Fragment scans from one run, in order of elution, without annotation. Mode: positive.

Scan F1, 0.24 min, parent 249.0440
mz = { 101.0073, 104.1057, 113.0063, 119.0176, 129.0017, 131.0170, 143.0177, 147.0124, 155.0174, 173.0279 };
relInt = { 43, 100, 28, 32, 71, 31, 54, 44, 62, 31 };

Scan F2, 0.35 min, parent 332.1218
mz = { 98.9743, 140.0216, 158.9950, 161.0263, 170.9948, 184.0474, 201.0057, 205.0527, 219.0172, 228.0745 };
relInt = { 64, 54, 73, 71, 64, 53, 57, 100, 47, 62 };

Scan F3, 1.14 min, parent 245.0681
mz = { 127.0039, 137.0271, 141.0211, 145.0162, 155.0370, 159.0319, 173.0468, 181.0526, 199.0626, 217.0738 };
relInt = { 22, 28, 29, 21, 54, 35, 67, 84, 100, 80 };

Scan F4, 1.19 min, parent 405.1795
mz = { 181.0515, 199.0629, 200.0648, 217.0733, 218.0775, 227.0581, 235.0838, 245.0681, 246.0698, 263.0789 };
relInt = { 34, 87, 12, 88, 12, 29, 19, 100, 10, 25 };

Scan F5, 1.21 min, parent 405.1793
mz = { 181.0515, 183.0965, 199.0629, 200.0668, 217.0735, 227.0567, 235.0821, 245.0679, 246.0709, 263.0806 };
relInt = { 43, 7, 83, 9, 96, 29, 23, 100, 10, 22 };

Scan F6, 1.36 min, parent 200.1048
mz = { 93.0565, 94.0634, 107.0476, 108.0519, 109.0623, 134.9425, 140.0447, 140.9609, 176.9791, 200.1061 };
relInt = { 22, 5, 100, 7, 6, 6, 15, 7, 14, 32 };

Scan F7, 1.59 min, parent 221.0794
mz = { 160.0626, 177.0702, 205.0590, 206.0644 };
relInt = { 17, 5, 100, 6 };

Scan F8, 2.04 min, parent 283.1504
mz = { 139.0372, 169.0152, 179.0388, 197.0470, 215.0591, 221.0482, 223.0910, 239.0572, 257.0688, 283.1502 };
relInt = { 5, 3, 5, 8, 9, 10, 9, 18, 12, 100 };

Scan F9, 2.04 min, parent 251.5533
mz = { 110.9738, 123.0429, 128.9843, 139.0377, 147.0435, 147.9821, 191.0018, 209.0107, 227.0221, 241.0010 };
relInt = { 38, 38, 23, 100, 14, 16, 21, 25, 22, 15 };

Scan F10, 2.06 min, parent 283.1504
mz = { 161.0189, 195.0318, 197.0457, 203.0363, 215.0551, 221.0458, 223.0941, 239.0552, 257.0676, 283.1494 };
relInt = { 3, 5, 9, 4, 7, 9, 12, 14, 9, 100 };

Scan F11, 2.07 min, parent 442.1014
mz = { 123.0415, 139.0374, 147.0429, 170.9931, 223.0920, 239.1250, 241.1007, 291.0856, 329.0341, 347.0433 };
relInt = { 29, 100, 22, 18, 25, 23, 18, 25, 24, 39 };

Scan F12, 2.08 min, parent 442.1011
mz = { 110.9740, 123.0419, 139.0364, 147.0408, 170.9949, 223.0947, 227.0232, 239.1252, 243.1174, 347.0443 };
relInt = { 15, 37, 100, 15, 19, 20, 17, 18, 18, 13 };

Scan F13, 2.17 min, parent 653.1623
mz = { 123.0429, 139.0381, 165.0527, 291.0853, 292.0863, 329.0338, 347.0423, 365.0533, 461.0746, 479.0870 };
relInt = { 27, 64, 18, 100, 27, 12, 16, 12, 28, 54 };

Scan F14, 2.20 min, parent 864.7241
mz = { 139.0374, 291.0863, 445.1103, 446.1133, 479.0850 };
relInt = { 4, 19, 100, 14, 4 };

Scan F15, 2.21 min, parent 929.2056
mz = { 309.0267, 461.0747, 467.0998, 479.0855, 480.0921, 503.0641, 505.0689, 507.0788, 883.2038, 884.1954 };
relInt = { 19, 42, 15, 100, 28, 15, 16, 24, 39, 20 };

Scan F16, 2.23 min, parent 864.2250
mz = { 291.0847, 445.1101, 446.1123, 479.0845 };
relInt = { 20, 100, 14, 4 };

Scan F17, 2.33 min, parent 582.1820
mz = { 139.0375, 147.0415, 151.0369, 165.0506, 303.0852, 304.0902 };
relInt = { 6, 4, 11, 5, 100, 19 };

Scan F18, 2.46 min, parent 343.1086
mz = { 123.0422, 139.0403, 140.0461, 153.0512, 181.0480, 211.0733, 217.0363, 227.0221 };
relInt = { 5, 5, 7, 17, 100, 15, 6, 6 };

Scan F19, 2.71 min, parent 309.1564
mz = { 129.0242, 151.0376, 181.0484, 225.0747, 226.0755, 231.0617, 242.0548, 260.0685, 275.0897, 276.0937 };
relInt = { 48, 23, 70, 61, 19, 26, 10, 19, 100, 17 };

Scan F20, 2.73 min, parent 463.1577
mz = { 84.0936, 140.0679, 205.0471, 263.0919, 266.0756, 267.1184, 287.1294, 305.1357, 449.1760, 463.1577 };
relInt = { 18, 39, 98, 20, 38, 24, 30, 21, 30, 100 };

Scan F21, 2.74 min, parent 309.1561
mz = { 129.0246, 151.0376, 173.0504, 181.0483, 225.0755, 226.0789, 231.0632, 260.0668, 275.0898, 276.0949 };
relInt = { 53, 35, 37, 67, 85, 18, 32, 20, 100, 16 };

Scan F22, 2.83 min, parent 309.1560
mz = { 129.0240, 151.0379, 173.0502, 181.0482, 225.0745, 231.0633, 242.0562, 260.0669, 275.0904, 276.0943 };
relInt = { 38, 28, 22, 71, 72, 21, 9, 16, 100, 15 };

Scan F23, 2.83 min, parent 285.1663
mz = { 135.0782, 149.0963, 165.1358, 167.0758, 193.1327, 265.1394, 267.1564, 283.1137, 283.1507, 285.1674 };
relInt = { 4, 4, 16, 5, 27, 9, 10, 7, 100, 64 };

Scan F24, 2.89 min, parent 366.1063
mz = { 125.0582, 128.9841, 153.0533, 154.0592, 170.0561, 185.0796, 186.0809, 201.0067, 219.0187, 237.0269 };
relInt = { 22, 10, 84, 34, 14, 100, 10, 19, 12, 12 };

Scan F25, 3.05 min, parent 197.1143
mz = { 65.0399, 77.0368, 95.0475, 97.0265, 108.0189, 111.0433, 125.0216, 137.0227, 140.0455, 141.0502 };
relInt = { 6, 8, 14, 14, 7, 8, 66, 5, 100, 10 };

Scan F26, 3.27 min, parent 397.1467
mz = { 140.0651, 185.0381, 205.0461, 209.0786, 234.0865, 235.0923, 331.1442, 381.1822, 395.1652, 397.1461 };
relInt = { 12, 11, 20, 20, 16, 23, 8, 8, 11, 100 };

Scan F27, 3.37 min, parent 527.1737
mz = { 221.0761, 265.1409, 267.1190, 281.1359, 283.1503, 284.1539, 329.0847, 465.1763, 467.1486, 527.1733 };
relInt = { 7, 15, 18, 12, 83, 15, 15, 20, 8, 100 };

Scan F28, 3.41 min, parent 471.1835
mz = { 185.0407, 201.0348, 219.0616, 234.0847, 235.0909, 259.0780, 283.1497, 440.1648, 441.1736, 471.1836 };
relInt = { 8, 3, 2, 34, 7, 8, 4, 3, 7, 100 };

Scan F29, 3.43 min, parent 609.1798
mz = { 267.0839, 281.1337, 283.1521, 307.1151, 323.1443, 353.1562, 444.1710, 606.2250, 607.2242, 609.1781 };
relInt = { 15, 18, 47, 15, 40, 12, 12, 76, 29, 100 };

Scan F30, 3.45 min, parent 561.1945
mz = { 283.1511, 284.1528, 307.1147, 321.1295, 369.1298, 398.1326, 399.1412, 400.1427, 401.1533, 561.1943 };
relInt = { 8, 3, 2, 3, 2, 4, 17, 5, 3, 100 };

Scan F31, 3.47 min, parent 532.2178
mz = { 265.0847, 275.0899, 297.1105, 325.1060, 342.1090, 473.1438, 474.1469, 475.1494, 532.2173 };
relInt = { 5, 13, 5, 6, 5, 100, 27, 4, 8 };

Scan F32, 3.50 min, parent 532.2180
mz = { 265.0859, 275.0905, 293.0794, 297.1126, 325.1064, 342.1086, 473.1440, 474.1469, 475.1497, 532.2166 };
relInt = { 5, 16, 5, 7, 6, 5, 100, 27, 7, 8 };

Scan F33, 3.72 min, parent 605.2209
mz = { 181.0501, 249.1116, 307.1527, 323.1449, 363.1398, 367.1758, 445.1824, 446.1842, 590.1963, 605.2204 };
relInt = { 1, 3, 2, 3, 1, 1, 5, 1, 3, 100 };

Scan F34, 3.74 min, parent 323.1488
mz = { 124.0749, 136.0742, 164.0692, 165.0717, 182.0792, 305.1342, 321.1292, 323.1461 };
relInt = { 10, 39, 100, 7, 12, 6, 10, 25 };

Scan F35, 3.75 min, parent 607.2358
mz = { 267.1565, 281.1349, 291.1190, 307.1525, 351.1763, 367.1718, 445.1829, 446.1860, 605.2211, 607.2350 };
relInt = { 14, 16, 28, 11, 19, 24, 40, 13, 52, 100 };

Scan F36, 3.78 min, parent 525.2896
mz = { 123.0396, 181.0486, 219.1003, 265.1390, 267.1561, 279.1200, 281.1350, 283.1499, 295.1501, 525.2881 };
relInt = { 2, 6, 5, 4, 12, 3, 9, 8, 3, 100 };

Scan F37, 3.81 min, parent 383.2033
mz = { 123.0787, 151.0738, 167.0679, 325.1616, 363.1764, 365.1923, 366.1955, 367.2059, 381.1871, 383.2027 };
relInt = { 4, 4, 7, 4, 5, 18, 4, 5, 39, 100 };

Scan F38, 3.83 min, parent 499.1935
mz = { 167.0691, 241.1050, 249.1109, 251.1226, 269.1353, 283.1502, 479.2272, 497.2297, 497.2688, 499.1950 };
relInt = { 10, 10, 13, 11, 19, 24, 9, 21, 35, 100 };

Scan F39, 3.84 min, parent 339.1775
mz = { 98.9741, 110.9740, 159.0782, 167.0690, 170.9949, 187.0737, 219.1017, 249.1107, 337.1597, 339.1768 };
relInt = { 35, 38, 29, 49, 18, 33, 21, 100, 31, 92 };

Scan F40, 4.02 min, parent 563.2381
mz = { 227.0586, 245.0690, 263.0799, 267.1553, 285.1312, 301.0953, 302.0994, 305.1357, 319.1059, 320.1100 };
relInt = { 15, 25, 22, 9, 12, 96, 13, 10, 100, 12 };

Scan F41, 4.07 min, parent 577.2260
mz = { 151.0378, 167.0701, 291.1189, 292.1222, 307.1519, 308.1554, 309.1644, 431.1714, 575.2063, 577.2249 };
relInt = { 18, 28, 57, 13, 100, 18, 16, 12, 21, 79 };

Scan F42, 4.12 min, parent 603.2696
mz = { 227.0580, 245.0690, 263.0796, 264.0830, 415.1639, 416.1674 };
relInt = { 26, 41, 43, 4, 100, 21 };

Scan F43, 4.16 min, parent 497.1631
mz = { 107.0480, 133.0633, 187.1104, 213.0732, 259.0915, 268.0944, 307.1513, 357.1180, 495.2560, 497.1634 };
relInt = { 33, 6, 9, 6, 7, 11, 9, 9, 19, 100 };

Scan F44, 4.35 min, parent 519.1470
mz = { 133.0988, 151.0365, 181.0475, 190.0234, 220.1165, 221.1170, 335.0725, 516.2603, 517.2595, 519.1475 };
relInt = { 2, 6, 3, 3, 3, 2, 2, 11, 8, 100 };

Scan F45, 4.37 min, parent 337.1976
mz = { 121.0625, 149.0936, 164.0694, 181.0485, 195.0981, 251.1237, 318.1773, 319.1823, 335.1821, 337.1971 };
relInt = { 7, 6, 8, 10, 7, 20, 6, 6, 100, 89 };

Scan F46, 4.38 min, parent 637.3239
mz = { 343.1650, 344.1727, 345.1761, 469.2566, 470.2614, 512.2395, 513.2424, 637.3238 };
relInt = { 36, 100, 21, 17, 6, 13, 4, 40 };

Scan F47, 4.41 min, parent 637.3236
mz = { 335.1848, 343.1643, 344.1719, 345.1746, 469.2566, 470.2611, 512.2402, 637.3226 };
relInt = { 5, 37, 100, 22, 16, 6, 11, 36 };

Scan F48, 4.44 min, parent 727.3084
mz = { 151.0376, 168.1003, 293.1854, 303.0853, 304.0893 };
relInt = { 13, 5, 7, 100, 16 };

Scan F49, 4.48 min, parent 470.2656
mz = { 165.0885, 166.0865, 344.1720, 345.1806, 346.1822, 449.2532, 451.2671, 467.2623, 468.2646, 470.2664 };
relInt = { 6, 13, 6, 82, 22, 12, 8, 100, 40, 50 };

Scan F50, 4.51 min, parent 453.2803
mz = { 330.1824, 433.2202, 433.2504, 435.2370, 435.2710, 450.2192, 450.2495, 451.2319, 451.2637, 453.2818 };
relInt = { 2, 3, 3, 3, 2, 2, 2, 35, 37, 100 };

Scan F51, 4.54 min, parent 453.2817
mz = { 237.1090, 249.1452, 335.1458, 433.2199, 433.2583, 435.2323, 435.2675, 451.2312, 451.2642, 453.2816 };
relInt = { 7, 4, 3, 4, 4, 3, 3, 49, 54, 100 };

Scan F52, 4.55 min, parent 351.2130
mz = { 136.0743, 164.0691, 165.0720, 167.0677, 182.0804, 251.1242, 333.2017, 349.1617, 349.1985, 351.2134 };
relInt = { 9, 33, 3, 2, 4, 3, 3, 10, 14, 100 };

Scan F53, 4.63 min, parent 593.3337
mz = { 166.0849, 343.1649, 344.1712, 345.1806, 346.1836, 468.2493, 469.2524, 470.2643, 471.2679, 593.3333 };
relInt = { 8, 13, 10, 79, 17, 100, 29, 49, 14, 100 };

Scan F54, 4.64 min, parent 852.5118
mz = { 205.0464, 346.2572, 407.2039, 437.2497, 451.2305, 451.2639, 453.2793, 465.2460, 467.2590, 852.5122 };
relInt = { 3, 4, 3, 5, 4, 4, 4, 4, 5, 100 };

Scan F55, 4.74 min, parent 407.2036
mz = { 167.0666, 233.1137, 251.1242, 252.1274, 265.1406, 293.1346, 389.1924, 405.1875, 405.2231, 407.2039 };
relInt = { 8, 12, 100, 12, 10, 17, 18, 29, 25, 93 };

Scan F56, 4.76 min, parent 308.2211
mz = { 122.0591, 136.0743, 179.1291, 192.1373, 262.2158, 290.2108, 291.2138, 308.2213 };
relInt = { 5, 7, 12, 4, 13, 76, 14, 100 };

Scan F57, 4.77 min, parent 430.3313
mz = { 99.0429, 109.1009, 119.0845, 121.0995, 125.0957, 128.0685, 167.1045, 427.2303, 428.2332, 430.3331 };
relInt = { 17, 15, 14, 16, 25, 20, 14, 21, 23, 100 };

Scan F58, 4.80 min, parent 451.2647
mz = { 125.0943, 245.1366, 323.1744, 335.1815, 430.3306, 431.3335, 433.2561, 449.2173, 449.2492, 451.2653 };
relInt = { 5, 5, 5, 8, 14, 6, 8, 22, 41, 100 };

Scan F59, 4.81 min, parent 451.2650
mz = { 123.0790, 125.0944, 227.1269, 335.1823, 430.3304, 431.3360, 433.2567, 449.2172, 449.2498, 451.2654 };
relInt = { 5, 6, 5, 7, 28, 13, 9, 19, 36, 100 };

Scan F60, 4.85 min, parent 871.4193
mz = { 305.0694, 468.2495, 593.3342, 594.3400, 684.3756, 685.3811, 748.3406, 749.3378, 869.3973, 871.4189 };
relInt = { 24, 15, 26, 14, 38, 16, 32, 16, 18, 100 };

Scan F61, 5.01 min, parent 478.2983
mz = { 125.0949, 380.3309, 381.3338, 382.3423, 398.3413, 399.3455, 475.2354, 475.2643, 476.2292, 478.2976 };
relInt = { 7, 100, 32, 13, 28, 7, 14, 19, 7, 33 };

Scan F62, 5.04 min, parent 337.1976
mz = { 167.0681, 249.1471, 291.1543, 319.1889, 320.1871, 335.1823, 337.1980 };
relInt = { 3, 2, 2, 5, 1, 28, 100 };

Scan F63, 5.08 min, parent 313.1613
mz = { 93.0702, 105.0683, 107.0479, 109.0996, 125.0940, 133.1001, 145.0992, 149.0933, 153.0899, 313.1621 };
relInt = { 23, 19, 19, 20, 21, 23, 19, 25, 20, 100 };

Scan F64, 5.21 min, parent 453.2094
mz = { 209.0772, 251.1242, 291.1542, 309.1653, 335.1836, 433.2563, 450.2552, 451.2667, 453.2098 };
relInt = { 6, 8, 4, 8, 4, 8, 4, 73, 100 };

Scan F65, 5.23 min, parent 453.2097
mz = { 235.0937, 251.1251, 291.1578, 309.1664, 335.1841, 433.2563, 434.2597, 450.2531, 451.2660, 453.2104 };
relInt = { 7, 9, 5, 9, 8, 16, 5, 8, 100, 44 };

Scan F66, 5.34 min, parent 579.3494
mz = { 379.2087, 437.2523, 461.2538, 463.2668, 465.2830, 521.3087, 523.3241, 576.3233, 577.3342, 579.3498 };
relInt = { 3, 3, 3, 11, 10, 7, 6, 7, 65, 100 };

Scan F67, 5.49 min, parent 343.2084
mz = { 93.0680, 95.0854, 107.0847, 109.0637, 125.0949, 147.1176, 149.0964, 193.1206, 297.1661, 343.2082 };
relInt = { 7, 9, 7, 10, 10, 6, 7, 8, 7, 100 };

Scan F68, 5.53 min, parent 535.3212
mz = { 137.0586, 177.0537, 309.1676, 335.1835, 379.2077, 393.2237, 419.2046, 517.3070, 533.3066, 535.3219 };
relInt = { 5, 11, 4, 4, 5, 4, 7, 5, 57, 100 };

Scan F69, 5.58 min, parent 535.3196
mz = { 125.0943, 335.1821, 377.1961, 393.2231, 419.2043, 419.2411, 477.2783, 532.2977, 533.3060, 535.3215 };
relInt = { 5, 6, 5, 5, 5, 6, 5, 5, 69, 100 };

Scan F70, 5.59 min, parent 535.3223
mz = { 149.0942, 191.1041, 335.1823, 377.1937, 379.2116, 393.2254, 419.2400, 517.3060, 533.3071, 535.3223 };
relInt = { 4, 4, 7, 6, 5, 5, 7, 4, 65, 100 };

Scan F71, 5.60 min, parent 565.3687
mz = { 180.1001, 251.1252, 562.3420, 563.3546, 565.3701 };
relInt = { 9, 7, 10, 96, 100 };

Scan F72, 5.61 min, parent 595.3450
mz = { 379.2080, 437.2507, 470.2649, 477.2465, 479.2639, 535.2885, 537.3056, 592.3257, 593.3296, 595.3445 };
relInt = { 17, 8, 13, 11, 11, 7, 8, 15, 100, 77 };

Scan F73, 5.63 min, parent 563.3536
mz = { 165.0894, 167.0677, 180.1016, 249.1477, 251.1240, 447.2710, 503.3004, 560.3281, 561.3391, 563.3553 };
relInt = { 3, 2, 5, 2, 6, 3, 2, 5, 53, 100 };

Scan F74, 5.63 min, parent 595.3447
mz = { 335.1820, 377.1929, 379.2101, 470.2652, 477.2475, 479.2602, 535.2855, 592.3254, 593.3305, 595.3438 };
relInt = { 12, 11, 23, 12, 10, 10, 10, 22, 100, 86 };

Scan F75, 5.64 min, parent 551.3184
mz = { 227.1262, 249.1466, 300.1819, 335.1818, 424.2589, 433.2230, 548.2905, 548.3605, 549.3047, 551.3179 };
relInt = { 8, 8, 8, 29, 15, 10, 10, 12, 100, 93 };

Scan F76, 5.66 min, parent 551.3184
mz = { 251.1235, 335.1824, 349.1991, 433.2195, 548.2960, 548.3621, 549.3074, 549.3356, 549.3665, 551.3191 };
relInt = { 14, 50, 11, 13, 11, 17, 100, 87, 75, 100 };

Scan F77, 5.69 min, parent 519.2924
mz = { 153.0887, 165.0892, 319.1512, 333.1683, 361.1987, 363.2142, 516.2646, 517.2776, 517.3063, 519.2947 };
relInt = { 4, 3, 3, 4, 4, 3, 4, 48, 35, 100 };

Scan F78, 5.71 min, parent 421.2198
mz = { 211.0928, 233.1130, 234.1181, 419.2403, 421.2190 };
relInt = { 12, 31, 4, 100, 32 };

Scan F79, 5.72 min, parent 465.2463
mz = { 125.0935, 249.1083, 333.2011, 347.1818, 351.2125, 403.2104, 405.2235, 462.2535, 463.2670, 465.2468 };
relInt = { 4, 4, 4, 3, 4, 4, 4, 7, 48, 100 };

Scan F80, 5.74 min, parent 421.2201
mz = { 211.0925, 233.1128, 419.2395 };
relInt = { 8, 11, 100 };

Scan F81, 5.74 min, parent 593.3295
mz = { 125.0943, 171.1004, 227.1270, 245.1369, 379.2097, 435.2356, 477.2482, 590.3293, 591.3151, 593.3300 };
relInt = { 11, 9, 14, 9, 19, 10, 8, 9, 71, 100 };

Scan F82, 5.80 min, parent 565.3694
mz = { 251.1247, 447.2724, 505.3152, 562.3411, 563.3547, 565.3699 };
relInt = { 6, 7, 4, 9, 90, 100 };

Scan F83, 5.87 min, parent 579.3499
mz = { 227.1257, 363.2144, 437.2531, 461.2530, 463.2655, 519.2916, 521.3087, 576.3257, 577.3342, 579.3496 };
relInt = { 6, 8, 11, 8, 15, 6, 13, 13, 88, 100 };

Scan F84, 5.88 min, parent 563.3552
mz = { 125.0950, 171.1007, 227.1264, 397.2201, 421.2552, 447.2709, 505.3144, 560.3283, 561.3396, 563.3547 };
relInt = { 4, 6, 11, 3, 3, 5, 4, 4, 55, 100 };

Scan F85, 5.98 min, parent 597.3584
mz = { 180.1007, 197.0775, 211.0918, 409.1818, 409.2556, 423.1987, 424.2001, 594.3340, 595.3453, 597.3605 };
relInt = { 37, 15, 11, 26, 13, 46, 11, 19, 77, 100 };

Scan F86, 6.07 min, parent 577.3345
mz = { 171.0996, 227.1271, 245.1373, 363.2146, 437.2527, 461.2519, 463.2670, 521.3116, 575.3203, 577.3342 };
relInt = { 9, 16, 9, 13, 12, 10, 12, 9, 62, 100 };

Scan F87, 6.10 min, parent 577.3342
mz = { 171.1004, 227.1271, 363.2127, 435.2367, 437.2521, 461.2535, 463.2677, 521.3079, 575.3195, 577.3356 };
relInt = { 8, 15, 17, 9, 10, 10, 10, 9, 66, 100 };

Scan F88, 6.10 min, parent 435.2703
mz = { 95.0841, 125.0954, 149.0959, 432.2467, 433.2556, 435.2708 };
relInt = { 3, 3, 3, 3, 63, 100 };

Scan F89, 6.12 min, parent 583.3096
mz = { 125.0948, 171.1022, 211.0936, 227.1269, 395.2034, 409.2225, 423.1984, 580.3527, 581.3307, 583.3104 };
relInt = { 8, 6, 6, 12, 17, 9, 9, 23, 48, 100 };

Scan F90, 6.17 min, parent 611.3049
mz = { 197.0773, 211.0935, 213.1110, 227.1267, 423.1984, 424.2031, 437.2149, 438.2179, 609.3271, 611.3044 };
relInt = { 4, 7, 2, 4, 20, 4, 11, 2, 4, 100 };

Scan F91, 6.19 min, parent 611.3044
mz = { 197.0772, 211.0929, 213.1113, 227.1266, 423.1990, 424.2020, 437.2158, 438.2193, 609.3241, 611.3044 };
relInt = { 4, 10, 2, 4, 24, 5, 12, 3, 3, 100 };

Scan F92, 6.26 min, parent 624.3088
mz = { 209.0774, 211.0934, 227.1271, 435.1998, 437.2148, 540.0068, 621.3570, 622.0293, 622.3577, 624.3080 };
relInt = { 16, 6, 5, 20, 19, 11, 8, 100, 4, 39 };

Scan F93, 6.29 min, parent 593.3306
mz = { 125.0942, 171.1013, 183.0980, 211.0935, 227.1273, 387.2368, 409.2204, 437.2143, 591.3179, 593.3281 };
relInt = { 21, 17, 11, 29, 36, 27, 100, 46, 42, 48 };

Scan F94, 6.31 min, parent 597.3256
mz = { 125.0949, 171.1003, 211.0929, 227.1269, 409.2197, 410.2226, 437.2154, 594.3311, 595.3453, 597.3254 };
relInt = { 4, 3, 8, 5, 24, 5, 9, 3, 24, 100 };

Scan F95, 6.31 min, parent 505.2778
mz = { 317.1717, 318.1754, 503.2979, 505.2803 };
relInt = { 100, 19, 52, 55 };

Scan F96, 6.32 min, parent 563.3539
mz = { 125.0955, 157.0857, 171.0999, 227.1275, 421.2552, 447.2721, 505.3130, 560.3277, 561.3392, 563.3550 };
relInt = { 7, 6, 9, 10, 5, 7, 6, 8, 73, 100 };

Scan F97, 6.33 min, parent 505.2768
mz = { 125.0950, 151.1103, 163.1107, 317.1720, 318.1773, 319.1819, 349.1981, 502.2890, 503.2985, 505.2781 };
relInt = { 6, 5, 6, 79, 14, 5, 5, 7, 100, 71 };

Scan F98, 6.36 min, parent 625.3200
mz = { 125.0946, 211.0929, 227.1269, 437.2145, 438.2186, 540.0071, 622.0293, 623.0308, 623.3402, 625.3196 };
relInt = { 2, 10, 5, 29, 7, 2, 13, 3, 2, 100 };

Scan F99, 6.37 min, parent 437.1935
mz = { 434.2594, 435.2710, 437.1929 };
relInt = { 6, 70, 100 };

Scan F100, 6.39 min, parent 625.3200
mz = { 125.0947, 171.1001, 211.0927, 227.1268, 415.2319, 437.2144, 438.2178, 622.0294, 623.0324, 625.3195 };
relInt = { 2, 2, 11, 5, 2, 31, 7, 9, 3, 100 };

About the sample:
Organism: Homo sapiens
Instrument: maXis
Preparation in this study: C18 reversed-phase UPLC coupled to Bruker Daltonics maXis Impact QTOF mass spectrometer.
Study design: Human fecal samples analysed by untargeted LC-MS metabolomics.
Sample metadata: method: C18 reversed-phase UPLC, Bruker maXis Impact QTOF; material: feces
Project: ONR - Human- QTOF
Tags: human, fecal
